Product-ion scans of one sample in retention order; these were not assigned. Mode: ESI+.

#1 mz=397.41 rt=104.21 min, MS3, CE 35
<mass_to_charge>118.9798 122.9927 135.0591 140.7953 143.4744 145.1009 151.1278 160.9482 165.2082 175.0750 193.1212 197.1224 207.0074 211.2068 217.1946 225.3124 235.3487 245.3217 253.1494 263.0665 270.9077 281.0045 285.3529 379.3203</mass_to_charge>
<relInt>4 7 5 9 3 5 22 3 3 13 13 3 26 3 51 7 52 4 100 6 24 19 4 3</relInt>

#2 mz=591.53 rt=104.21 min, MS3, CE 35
<mass_to_charge>177.2944 197.0006 207.1500 217.1024 221.0101 232.8378 235.1072 243.2892 247.0203 253.2231 261.3481 265.1501 271.2647 279.2853 313.6615 339.4375 341.2856 352.8048 409.6802 499.8235 573.7142</mass_to_charge>
<relInt>7 11 7 46 6 2 33 13 6 100 22 20 25 30 8 20 11 5 3 6 3</relInt>

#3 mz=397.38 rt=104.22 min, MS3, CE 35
<mass_to_charge>120.9572 136.9005 151.0941 177.2834 182.8616 189.1311 191.1643 207.0830 217.2450 224.7082 235.2153 245.1393 253.2379 271.0691 387.3943</mass_to_charge>
<relInt>7 5 9 8 3 4 2 4 35 12 23 11 100 19 5</relInt>

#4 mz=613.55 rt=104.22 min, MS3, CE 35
<mass_to_charge>263.2354 275.1152 285.3484 293.2466 301.3100 319.4473 333.4786 349.5371 359.4457 460.2069 469.4092 483.7635 557.4859 569.7638</mass_to_charge>
<relInt>12 29 14 79 8 100 48 11 57 6 65 9 21 26</relInt>

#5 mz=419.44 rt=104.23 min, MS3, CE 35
<mass_to_charge>275.1253 290.9285 293.2067 331.5522 333.5660 363.4703</mass_to_charge>
<relInt>39 9 100 17 31 61</relInt>

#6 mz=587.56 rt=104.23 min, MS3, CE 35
<mass_to_charge>246.3744 274.2650 275.0558 291.3847 293.2953 321.3028 333.2551 335.1985 379.4276 487.4868 495.8437 531.4695</mass_to_charge>
<relInt>11 25 22 4 100 41 68 5 34 9 17 21</relInt>

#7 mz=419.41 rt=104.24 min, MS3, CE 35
<mass_to_charge>275.3259 293.3465 363.3582</mass_to_charge>
<relInt>11 100 45</relInt>

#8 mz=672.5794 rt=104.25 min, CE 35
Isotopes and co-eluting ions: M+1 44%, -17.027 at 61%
<mass_to_charge>285.1089 309.1575 328.8031 383.3020 384.4317 397.3486 398.3742 399.3163 459.3552 550.8831 566.5250 567.5179 611.5588 623.8298 654.3593 655.3290</mass_to_charge>
<relInt>5 4 4 2 7 5 5 3 5 2 8 8 3 2 10 100</relInt>

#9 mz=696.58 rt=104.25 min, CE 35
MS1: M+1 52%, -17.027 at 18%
<mass_to_charge>381.0720 383.3753 397.4171 409.3873 411.4642 423.4323 425.3915 451.3749 551.6220 563.5375 591.6149 664.6843 677.8332 679.2258</mass_to_charge>
<relInt>4 14 52 35 2 15 3 5 2 12 100 4 2 35</relInt>

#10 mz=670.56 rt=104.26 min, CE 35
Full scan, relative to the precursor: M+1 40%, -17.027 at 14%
<mass_to_charge>355.3892 369.3577 383.3628 397.4131 463.4839 493.5406 525.5778 565.5141 593.6340 621.6176 651.9778 652.9816</mass_to_charge>
<relInt>4 4 54 65 4 23 6 100 5 3 4 43</relInt>

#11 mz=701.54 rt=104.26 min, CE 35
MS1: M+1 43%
<mass_to_charge>293.2660 319.2601 321.3672 369.3596 383.4344 409.4333 410.4348 419.3887 445.3868 473.4183 557.6698 585.5718 591.6555 612.4883 613.5773 614.5995 641.7322 683.0236 683.7073</mass_to_charge>
<relInt>28 19 2 2 6 4 2 35 17 9 3 20 5 4 100 2 4 5 3</relInt>

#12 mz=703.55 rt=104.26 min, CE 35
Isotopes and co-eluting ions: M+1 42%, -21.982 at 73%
<mass_to_charge>293.2379 294.2631 319.2337 321.3431 383.6948 405.4330 409.4805 411.4612 419.4220 420.4269 421.3476 431.4522 437.4463 445.4355 447.4326 475.4948 502.8942 503.5750 531.6523 559.4625 585.6705 586.5637 587.6525 613.5392 614.5994 615.5621 643.7834 685.3288</mass_to_charge>
<relInt>27 18 13 26 6 4 4 4 25 30 58 15 5 15 12 34 4 7 9 7 4 19 62 13 100 96 5 6</relInt>

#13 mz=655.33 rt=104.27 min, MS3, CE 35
<mass_to_charge>210.9911 225.1584 264.9207 267.4828 285.0449 328.9691 347.2972 353.1010 371.0397 373.1587 397.2909 418.9357 435.4197 459.1832 499.6633 520.8060 551.4990 583.0490 611.4329 637.0876</mass_to_charge>
<relInt>12 6 15 18 11 35 5 13 12 17 16 14 6 29 21 6 14 5 100 28</relInt>

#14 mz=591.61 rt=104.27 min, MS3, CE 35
<mass_to_charge>172.7742 175.0224 189.1161 191.2570 203.2654 205.3278 207.0304 217.2872 225.3814 232.9898 235.2561 243.1894 251.3554 253.1155 261.3446 271.0425 279.1052 280.9585 297.1322 316.9810 327.1791 339.2874 425.7875 573.5871</mass_to_charge>
<relInt>15 11 6 14 3 6 10 51 8 3 30 11 7 100 14 22 74 10 3 7 17 11 4 3</relInt>

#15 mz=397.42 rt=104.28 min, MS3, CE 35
<mass_to_charge>135.1568 137.1482 147.0773 148.9673 151.1560 153.2480 161.1614 165.4007 179.2396 189.1018 207.0894 217.1780 225.0481 235.2817 253.1897 263.1653 270.7877 327.3212</mass_to_charge>
<relInt>7 4 8 3 4 4 5 3 5 4 11 22 4 36 100 3 7 2</relInt>

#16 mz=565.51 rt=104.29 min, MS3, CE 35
<mass_to_charge>160.9156 177.4014 189.1227 206.9631 217.2860 235.2853 253.1573 271.2592 313.3437 453.4647 467.6750 547.5566</mass_to_charge>
<relInt>8 4 18 15 34 35 100 17 13 14 6 6</relInt>

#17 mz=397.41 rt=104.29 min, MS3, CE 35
<mass_to_charge>123.1354 125.0934 135.1127 145.0055 151.1381 152.7369 160.1136 161.1967 163.2120 167.0202 170.8378 175.4023 188.9951 193.1510 207.3336 217.1232 235.1653 253.0981 271.1760 281.4764 285.1495 299.1637</mass_to_charge>
<relInt>35 5 9 14 5 9 6 10 3 5 11 3 3 2 12 35 53 100 17 21 21 2</relInt>

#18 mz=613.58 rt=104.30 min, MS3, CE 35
<mass_to_charge>263.3296 275.4141 293.5845 303.3444 319.2811 321.2636 333.3488 359.3549 361.4105 543.4585 557.4451 569.6960</mass_to_charge>
<relInt>30 18 100 8 9 11 57 58 39 9 82 26</relInt>

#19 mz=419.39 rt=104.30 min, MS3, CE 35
<mass_to_charge>204.5235 214.3987 263.3159 293.0931 333.3400 349.3977 357.3060 363.2156 382.6918</mass_to_charge>
<relInt>14 71 13 100 57 16 41 18 37</relInt>

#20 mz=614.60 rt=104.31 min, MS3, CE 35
<mass_to_charge>274.9737 320.6501 334.4036 335.3836 339.1984 361.4618 363.4525</mass_to_charge>
<relInt>31 100 45 47 31 26 55</relInt>

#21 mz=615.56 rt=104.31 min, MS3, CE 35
<mass_to_charge>293.3458 294.2809 295.2649 303.1071 323.6377 331.1204 335.4254 361.4947 547.5381</mass_to_charge>
<relInt>100 93 13 12 12 33 66 22 16</relInt>

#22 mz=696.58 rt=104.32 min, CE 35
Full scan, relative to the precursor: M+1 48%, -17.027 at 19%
<mass_to_charge>381.3013 383.3604 397.3819 409.4891 423.3810 551.8140 563.5309 591.5312 646.9252 664.3135 665.2875 678.3746 679.2211</mass_to_charge>
<relInt>4 18 50 38 17 3 11 100 2 3 2 3 31</relInt>

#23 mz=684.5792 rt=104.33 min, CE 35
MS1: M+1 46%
<mass_to_charge>355.3324 369.2646 383.2975 385.8311 397.4233 411.4595 425.3484 463.4498 509.5518 510.7658 537.5934 548.5445 551.5847 565.5954 579.4990 593.5729 625.5595 665.8840 666.8008 667.5760</mass_to_charge>
<relInt>5 5 53 2 77 4 4 4 8 2 3 2 4 100 3 5 3 4 4 2</relInt>

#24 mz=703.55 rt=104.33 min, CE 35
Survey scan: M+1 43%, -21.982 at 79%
<mass_to_charge>267.1617 293.3286 294.2717 295.3347 311.3373 320.3693 321.3588 419.3242 420.2836 421.3492 422.2751 423.3834 431.4452 439.0817 445.4064 446.4444 447.4933 474.4013 475.4240 531.4286 559.6033 586.9282 587.5480 613.6059 614.6341 615.7527 642.6596 643.7917</mass_to_charge>
<relInt>4 24 11 19 5 9 22 12 41 39 9 4 12 4 6 20 8 6 32 10 12 14 44 8 88 100 9 4</relInt>

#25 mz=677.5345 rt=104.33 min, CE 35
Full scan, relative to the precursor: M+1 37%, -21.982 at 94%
<mass_to_charge>293.2444 313.2228 321.3674 383.2983 405.3722 419.3344 420.4104 421.4022 449.4003 516.6729 561.5338 566.7874 587.5856 588.5595 589.6138 616.7812 617.6532 658.3867 659.5152</mass_to_charge>
<relInt>19 2 3 7 12 14 18 48 10 7 16 4 11 46 100 4 7 4 3</relInt>

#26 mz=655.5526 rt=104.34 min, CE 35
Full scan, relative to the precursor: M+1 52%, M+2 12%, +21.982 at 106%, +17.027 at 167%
<mass_to_charge>201.0081 242.9888 313.1954 355.1808 377.3037 383.3751 402.2753 408.1183 452.1626 459.9019 467.5541 492.3993 510.4059 514.3818 521.5470 524.3242 532.0432 536.6467 539.5561 551.2342 595.8516 604.6773 611.2645 636.5361 637.5378 641.7532</mass_to_charge>
<relInt>10 7 6 6 4 37 25 13 7 10 13 4 4 6 7 11 3 7 6 15 9 15 12 13 100 7</relInt>

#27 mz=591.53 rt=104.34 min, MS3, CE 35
<mass_to_charge>179.3551 196.8219 207.2794 210.5738 217.1887 223.3009 225.0734 235.2726 239.4060 243.3742 245.4665 247.3966 253.2549 261.2449 263.4404 264.0857 270.9243 279.1870 280.9481 339.1074 355.3635 421.8463 479.6186 499.6992 573.4462</mass_to_charge>
<relInt>5 4 15 4 24 3 6 32 15 18 6 7 100 25 11 2 11 34 7 5 4 2 5 8 3</relInt>

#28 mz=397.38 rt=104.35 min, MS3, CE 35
<mass_to_charge>123.1277 127.0920 133.1645 134.9528 140.8936 147.1749 151.2488 153.0603 164.9727 177.0698 183.1721 207.2570 217.1543 235.3360 244.7048 253.1935 271.2701 379.4890</mass_to_charge>
<relInt>4 3 5 3 5 3 9 8 4 5 5 12 35 16 2 100 7 3</relInt>

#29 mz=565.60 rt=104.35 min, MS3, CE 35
<mass_to_charge>165.2113 173.1320 217.1204 235.2223 253.2963 271.2402 313.2675 453.6658 466.7392</mass_to_charge>
<relInt>17 13 100 89 28 10 59 35 49</relInt>

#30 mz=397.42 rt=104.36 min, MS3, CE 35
<mass_to_charge>121.0436 132.9256 137.2043 143.1752 146.9369 151.1812 161.1071 162.9029 165.1606 168.9498 170.3250 175.0675 179.0345 193.3369 207.3255 217.2947 234.9789 253.1350 263.1793 271.2326 281.0063 299.1888</mass_to_charge>
<relInt>7 4 16 12 6 2 2 4 2 6 16 3 9 4 26 34 48 100 6 9 8 12</relInt>

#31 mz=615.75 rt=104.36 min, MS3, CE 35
<mass_to_charge>292.1175 331.4259 377.6306 513.0853 536.0633 559.7430</mass_to_charge>
<relInt>12 15 14 50 20 100</relInt>

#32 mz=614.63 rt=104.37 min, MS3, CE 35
<mass_to_charge>275.2902 293.1519 294.2960 301.2770 302.2528 317.3984 321.3840 323.0800 333.4207 334.3578 349.1757 359.3981 360.5828 376.4044 381.6968 398.4629 557.6005 558.2092 558.8998 571.0798</mass_to_charge>
<relInt>24 54 27 7 19 16 12 20 100 28 21 9 15 27 16 24 13 15 26 7</relInt>

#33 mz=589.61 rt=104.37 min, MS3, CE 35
<mass_to_charge>295.3808 333.3250 335.2913 371.0766 533.4677</mass_to_charge>
<relInt>45 62 14 31 100</relInt>

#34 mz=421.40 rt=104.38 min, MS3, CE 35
<mass_to_charge>254.2291 335.7109 365.3744</mass_to_charge>
<relInt>37 57 100</relInt>

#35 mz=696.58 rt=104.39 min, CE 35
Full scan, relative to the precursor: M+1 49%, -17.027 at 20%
<mass_to_charge>381.4110 397.4182 409.3807 423.4302 451.4112 551.5554 563.5223 591.6078 619.6241 664.3483 665.2523 678.7377 679.4710</mass_to_charge>
<relInt>2 55 35 21 4 4 13 100 3 4 3 10 29</relInt>

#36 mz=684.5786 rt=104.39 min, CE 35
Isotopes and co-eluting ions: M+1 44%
<mass_to_charge>253.1700 355.2417 383.3694 397.3908 406.4626 411.0422 425.3927 467.4546 493.2723 493.9236 509.6168 537.6247 551.6547 565.5622 579.5936 593.6802 635.4568 667.3426</mass_to_charge>
<relInt>2 4 59 81 3 2 6 4 11 3 4 3 7 100 3 10 3 2</relInt>

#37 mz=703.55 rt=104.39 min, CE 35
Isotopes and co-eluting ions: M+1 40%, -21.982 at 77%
<mass_to_charge>293.3367 294.2722 295.2908 319.2610 320.2466 321.3799 337.3347 383.3256 419.4500 420.3698 421.4095 431.4650 445.3845 446.4388 447.4059 449.4080 459.4286 475.3720 531.4986 559.7211 575.5679 586.6818 587.6293 613.7475 614.6602 615.5989 643.7839 685.4943</mass_to_charge>
<relInt>11 10 11 8 9 17 6 6 15 18 43 11 13 12 8 8 3 30 4 7 3 19 54 13 88 100 3 3</relInt>

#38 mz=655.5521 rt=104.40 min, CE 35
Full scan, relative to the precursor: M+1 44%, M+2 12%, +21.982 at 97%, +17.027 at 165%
<mass_to_charge>214.8855 244.2351 248.0523 300.2725 312.1732 315.1386 352.1937 353.6656 370.2062 373.3464 375.2336 383.1877 393.2072 401.1662 402.2592 445.2100 452.5435 463.0521 485.6740 506.1571 517.5578 540.1887 567.4356 584.7434 619.7469 623.5464 637.4115 638.7802</mass_to_charge>
<relInt>25 81 31 25 34 42 38 21 24 38 96 59 52 21 60 23 22 25 99 34 52 21 56 36 32 29 100 26</relInt>

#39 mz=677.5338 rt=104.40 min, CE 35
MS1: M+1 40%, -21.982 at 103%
<mass_to_charge>293.2649 294.2619 295.2921 311.3236 313.3537 323.3838 383.4213 405.3615 419.4001 420.4796 421.4503 448.5270 449.5284 516.5286 561.4131 566.3946 587.6782 588.5814 589.5723 590.6734 616.5555 617.5761 645.4398 658.8375</mass_to_charge>
<relInt>19 14 20 2 3 2 8 8 11 22 35 3 8 3 15 3 9 41 100 2 3 6 2 2</relInt>

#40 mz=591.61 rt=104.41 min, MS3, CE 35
<mass_to_charge>178.9649 187.2030 188.9276 203.3536 215.3545 217.1753 225.1315 235.1373 243.2329 247.3391 253.0812 261.1463 263.4990 265.2135 271.1799 279.2620 281.4735 307.2227 311.4828 321.2173 335.3113 354.8612 456.2844 493.7591 517.9305 529.3221 534.1081</mass_to_charge>
<relInt>4 3 5 4 5 66 8 30 6 3 100 15 6 17 21 44 5 7 5 8 2 4 3 8 5 3 3</relInt>

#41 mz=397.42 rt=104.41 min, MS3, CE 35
<mass_to_charge>134.9585 145.1159 150.8730 160.8634 165.0549 171.0918 196.8414 207.2998 217.2085 225.2180 235.1963 253.1542 270.8697 299.6339</mass_to_charge>
<relInt>4 3 3 3 5 6 3 3 42 5 39 100 22 13</relInt>

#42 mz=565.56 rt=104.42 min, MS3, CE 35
<mass_to_charge>161.1229 163.2049 164.9311 175.1127 189.0767 193.3748 207.3877 210.7049 217.1624 225.0939 235.0907 239.2089 253.1926 271.3168 299.1852 313.3937 454.9173 467.8095 547.3781</mass_to_charge>
<relInt>9 3 7 7 3 2 16 4 65 9 51 10 100 5 5 26 2 10 17</relInt>

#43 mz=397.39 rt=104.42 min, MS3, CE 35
<mass_to_charge>120.7868 125.1293 135.0144 136.9285 141.1235 147.1975 151.2426 152.6873 161.2309 163.3119 167.1440 193.8875 201.1079 207.0872 217.1303 219.2907 223.3805 235.1213 253.0616 271.2015 299.0544 379.3036</mass_to_charge>
<relInt>9 14 4 13 3 6 4 3 4 7 6 5 5 5 51 6 7 100 58 4 16 10</relInt>

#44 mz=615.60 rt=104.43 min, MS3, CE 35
<mass_to_charge>277.0844 321.3544 334.3156 335.2383 363.3422 471.5046 559.1124 566.0751 571.5454</mass_to_charge>
<relInt>78 100 35 24 24 25 38 44 21</relInt>

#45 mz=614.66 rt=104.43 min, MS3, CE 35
<mass_to_charge>245.1115 268.2880 274.4237 293.2890 294.0976 294.7923 296.4479 298.7466 332.9648 334.1283 345.1111 402.6694 445.4015 534.3128 558.9175</mass_to_charge>
<relInt>16 13 16 28 8 100 10 11 64 19 10 13 13 10 28</relInt>

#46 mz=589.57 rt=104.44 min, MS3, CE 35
<mass_to_charge>263.1234 266.4351 277.2736 293.1338 295.4358 313.1798 333.4207 334.6619 335.4581 419.3109 533.5372 538.3744</mass_to_charge>
<relInt>59 40 19 37 31 19 100 33 88 17 42 22</relInt>

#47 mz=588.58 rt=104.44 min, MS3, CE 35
<mass_to_charge>266.4364 293.4037 294.3183 295.0071 333.5509 334.3169 355.3421 379.1897 532.1052 533.4426</mass_to_charge>
<relInt>27 27 100 40 52 47 14 43 24 62</relInt>

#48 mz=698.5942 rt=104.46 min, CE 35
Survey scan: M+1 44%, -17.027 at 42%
<mass_to_charge>381.4648 383.3014 384.4407 397.3774 398.4347 399.4601 409.4562 410.4713 411.4949 424.4872 425.2919 452.4297 467.5056 495.4333 520.1224 563.9692 564.7365 565.6221 591.5728 592.5495 593.6249 620.2480 662.0501 663.4202 679.1476 680.2225 681.1089 681.9940</mass_to_charge>
<relInt>5 19 10 21 37 5 24 30 8 16 5 4 7 3 3 5 10 3 20 100 17 3 3 4 6 49 16 3</relInt>

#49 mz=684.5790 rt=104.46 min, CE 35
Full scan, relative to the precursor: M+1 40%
<mass_to_charge>355.3306 369.2908 383.3415 397.4495 411.4524 425.3654 439.4640 481.3527 493.5520 537.5826 548.5349 551.5700 565.5875 593.7000 653.2123 665.5898 666.4736 667.4434</mass_to_charge>
<relInt>5 4 51 61 3 3 3 2 12 4 3 3 100 8 2 4 3 3</relInt>

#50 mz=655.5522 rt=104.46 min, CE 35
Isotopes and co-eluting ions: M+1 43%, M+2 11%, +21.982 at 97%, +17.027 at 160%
<mass_to_charge>201.2229 235.0962 351.7272 356.1976 375.3154 384.4114 389.2133 440.9274 445.3989 479.5161 483.5804 490.6834 495.3567 508.4034 511.6808 523.4221 536.5323 539.6448 567.4727 579.3702 591.9507 592.7351 606.2879 609.3939 613.3499 636.3141 637.7083 648.9292</mass_to_charge>
<relInt>16 15 14 23 17 15 47 32 18 15 23 25 12 20 21 16 14 13 25 16 13 33 27 14 13 13 100 31</relInt>

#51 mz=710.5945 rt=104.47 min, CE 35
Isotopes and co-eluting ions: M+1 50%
<mass_to_charge>381.4233 383.3206 384.3222 397.3301 398.4152 399.3038 407.4205 409.3383 410.4122 411.2742 423.2921 424.3984 426.3272 435.3950 437.4760 463.3744 547.5447 564.6710 565.5865 575.6255 591.7072 592.5705 593.4238 620.7375 645.4870 663.5826 680.8791 694.5933</mass_to_charge>
<relInt>61 85 17 19 20 3 11 100 17 24 3 14 4 18 5 5 45 6 4 62 17 57 18 5 7 89 26 11</relInt>

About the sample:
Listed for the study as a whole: food metagenome, blank sample
Mass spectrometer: LTQ-FT (Thermo Fisher Scientific)
Sample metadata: food: Cheese (Parmesan); organism: food metagenome
Project: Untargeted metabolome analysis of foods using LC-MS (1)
